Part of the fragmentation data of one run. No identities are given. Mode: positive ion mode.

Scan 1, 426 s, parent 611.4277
strong (>30%): 184.0730 317.2080
medium (5-30%): 104.1038 167.9658 171.0871 185.0769 228.1207 318.1629 318.2126 319.2177 377.2293 417.1838
weak (<5%): 95.0857

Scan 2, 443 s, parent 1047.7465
strong (>30%): 524.3698 525.3719 1047.7362
medium (5-30%): 104.1075 184.0787 524.2655 546.3606 627.4756
weak (<5%): 105.1118 212.1023 506.3367 526.3572 526.4020 546.3085 547.3663 591.3190 627.4187 707.4872

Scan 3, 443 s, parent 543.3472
strong (>30%): 104.1090 487.2840
medium (5-30%): 86.0977 146.9808 341.3100 488.2902
weak (<5%): 105.1083 121.0864 121.1066 240.1030 346.2752 447.2380 483.2388 485.3188 506.3307

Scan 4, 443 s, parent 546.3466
strong (>30%): 104.1085 146.9836 487.2877 488.2953
medium (5-30%): 105.1110 184.0731 341.3090 342.3163 444.2458
weak (<5%): 85.1002 86.0901 111.1071 121.1029 176.9778 190.0662 213.0947 216.9874 240.1094 285.2713 314.0691 363.2875 437.2625 443.2537 489.3019 507.3734

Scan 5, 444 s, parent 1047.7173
strong (>30%): 524.3765
medium (5-30%): 104.0782 104.1082 184.0759 524.3205 525.3085 525.3837 526.3630 546.3647 547.3569 1024.6676
weak (<5%): 213.1630 487.2911

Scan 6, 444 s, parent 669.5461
strong (>30%): 319.2313 346.2740 347.2825
medium (5-30%): 98.9853 189.1497 260.9776 320.2276 375.2491 478.0125 622.0389 623.0601

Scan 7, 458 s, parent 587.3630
strong (>30%): 177.1259
medium (5-30%): 104.1031 163.0735 177.1001 178.1366 199.1653 207.1029 208.0974 219.1388 220.1357 263.1649 264.1682 558.0270
weak (<5%): 87.0451 122.0717 171.0487 263.1263

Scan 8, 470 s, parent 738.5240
strong (>30%): 245.2243 263.2380 337.2707 411.2042 413.1989
medium (5-30%): 111.1155 119.0899 135.1228 143.1045 184.0708 218.0693 231.0192 246.2291 264.2410 271.0397 301.0682 304.2575 306.2841 327.0614 335.1659 339.1836 355.2870 377.2673 378.2725 379.2666 383.2433 383.7414 384.7578 385.1773 400.2188 408.2220 409.1837 412.2137 414.1989 415.2010 419.1971

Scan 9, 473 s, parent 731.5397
strong (>30%): 184.0751 377.2670
medium (5-30%): 184.0331 185.0770 375.2594 378.2690
weak (<5%): 205.0382 379.2804

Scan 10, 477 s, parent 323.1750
strong (>30%): 235.0864 251.0831 252.0927
medium (5-30%): 95.0844 152.0601 179.0707 183.0689 195.0903 196.0989 207.0736 212.0477 220.0808 223.0878 224.0749 225.0776 236.0896 238.0663 248.0904 253.0981 262.1157 265.0926 266.0904

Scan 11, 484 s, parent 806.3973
strong (>30%): 184.0739
medium (5-30%): 185.0751 262.1414 263.1476 806.4012
weak (<5%): 146.9815 242.8384 244.1345 245.1349 293.2117 313.2690 332.0801 518.3019 574.7460 621.4954 762.9510

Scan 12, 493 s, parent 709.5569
strong (>30%): 353.2668 354.2685 379.2832
medium (5-30%): 184.0752 380.2837
weak (<5%): 185.0775 254.1409 289.1488 343.1990 344.1558 349.2112 349.2778 351.2535 353.1478 355.2687 377.2180 377.2636 379.1493 518.3084

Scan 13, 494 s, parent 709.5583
strong (>30%): 184.0731 353.2641 379.2802
medium (5-30%): 109.0835 185.0672 349.2666 350.8619 351.2487 353.2101 354.1657 354.2685 380.2838 381.2845
weak (<5%): 169.0355 343.1870 350.2809 352.2569 454.1851

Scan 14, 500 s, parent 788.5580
strong (>30%): 184.0738
medium (5-30%): 86.0974 146.9862 185.0744 238.0473 432.2488 509.2783 510.3083 607.5074 729.4669
weak (<5%): 95.0822 104.0951 104.1060 172.0520 361.2766 379.2826 389.2123 605.4926 606.5010 670.4638 729.5500

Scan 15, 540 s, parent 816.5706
strong (>30%): 184.0753
medium (5-30%): 129.0924 185.0713 195.0037 216.0639 238.0444 460.2833 461.2876 462.2978
weak (<5%): 133.0848 147.1041 198.0505 305.9318 417.2694 463.2423 464.2855 755.5481

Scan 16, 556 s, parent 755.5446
strong (>30%): 184.0744
medium (5-30%): 115.0723 117.0982 146.9672 147.1036 157.1248 184.0329 186.1131 190.1438 191.1246 209.1338 216.0728 233.1924 237.1455 242.1813 261.2210 262.1780 306.2773 378.2787 424.2200 447.2953 558.4936 563.3067 563.3978 613.5348 622.0747

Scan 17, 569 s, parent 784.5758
strong (>30%): 184.0743
medium (5-30%): 117.0917 175.1068 175.1316 185.0767 480.3478
weak (<5%): 86.0973 125.0900 146.9886 151.1491 154.0616 157.1285 160.1458 173.1276 191.1400 204.1600 233.1803 249.1676 277.1425 310.2134 501.1542 503.3013 575.4178 577.5280

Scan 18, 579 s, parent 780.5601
strong (>30%): 184.0732
medium (5-30%): 115.0838 146.9806 198.0576 216.0600 233.1776 480.3459 597.4742 721.4299 722.5263
weak (<5%): 133.0916 162.9029 184.0349 233.1577 249.0913 252.2545 287.0656 311.9912 399.7007 412.0299 433.2291

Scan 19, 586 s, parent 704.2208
strong (>30%): 184.0712
medium (5-30%): 223.0631 285.0038 299.0605 300.0629 337.2728 355.0652 357.0573 359.0259 371.0963 373.0812 429.0865
weak (<5%): 86.0977 124.9990 168.0515 185.0742 186.0706 224.0575 225.0428 281.0507 297.0838 299.0211 305.0186 339.3098 340.2931 342.0335 356.0756

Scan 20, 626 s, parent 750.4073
strong (>30%): 709.3794 710.3781 711.3774
medium (5-30%): 86.0950 314.2761 385.2742 709.2305 709.3291 712.3630 712.4114
weak (<5%): 209.1168 282.2779 664.4557 713.2102

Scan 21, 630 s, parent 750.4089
strong (>30%): 709.3906 710.3489 710.4008 711.3391 711.4017
medium (5-30%): 712.3349 712.3810 712.4152 713.3916
weak (<5%): 115.0689 265.0923 284.2406 711.2606

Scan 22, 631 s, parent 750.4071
strong (>30%): 709.3809 710.3863 711.3814
medium (5-30%): 712.3860
weak (<5%): 709.2626 711.2826 713.4003

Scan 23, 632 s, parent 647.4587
strong (>30%): 347.1759 647.4514
medium (5-30%): 107.0894 147.1145 189.1678 199.1162 215.0782 257.0948 291.1130 292.1111 345.8159 386.2412 405.2446 441.2949 442.2526 442.3018 443.2993 591.3785
weak (<5%): 153.0884 292.0757 348.1812

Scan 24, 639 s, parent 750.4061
strong (>30%): 709.3783 710.3824 711.3768
medium (5-30%): 712.3806
weak (<5%): 713.3937

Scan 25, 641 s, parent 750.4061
strong (>30%): 709.3776 710.3804 711.3770
medium (5-30%): 712.3809
weak (<5%): 713.3821

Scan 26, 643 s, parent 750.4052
strong (>30%): 709.3797 710.3841 711.3796
medium (5-30%): 712.3824
weak (<5%): 713.3834

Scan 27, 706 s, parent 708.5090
strong (>30%): 495.2694 551.3292 552.3419 607.3934 608.3912 663.4537 664.4570
medium (5-30%): 256.8313 439.2124 440.2126 495.1905 496.2827 497.2856 551.2038 552.2658 553.3443 609.4024 663.3940 665.4708
weak (<5%): 253.0563 265.9613 278.8885 495.1421 496.1901 498.2628 607.2344

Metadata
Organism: Mus musculus
Instrument: maXis
Study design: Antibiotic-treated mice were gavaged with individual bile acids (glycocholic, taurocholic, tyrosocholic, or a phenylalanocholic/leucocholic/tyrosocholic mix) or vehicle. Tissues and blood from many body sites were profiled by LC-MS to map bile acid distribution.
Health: healthy
Background: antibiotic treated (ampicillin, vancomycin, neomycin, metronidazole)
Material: stomach
Treatment: vehicle gavage
Method: C18 reverse phase, ESI positive, maXis Impact HD
Extract: methanol-water (7:3)
Data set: Antibiotic Mice All Tissue
Tags: Antibiotics, Bile Acids, Mice tissue
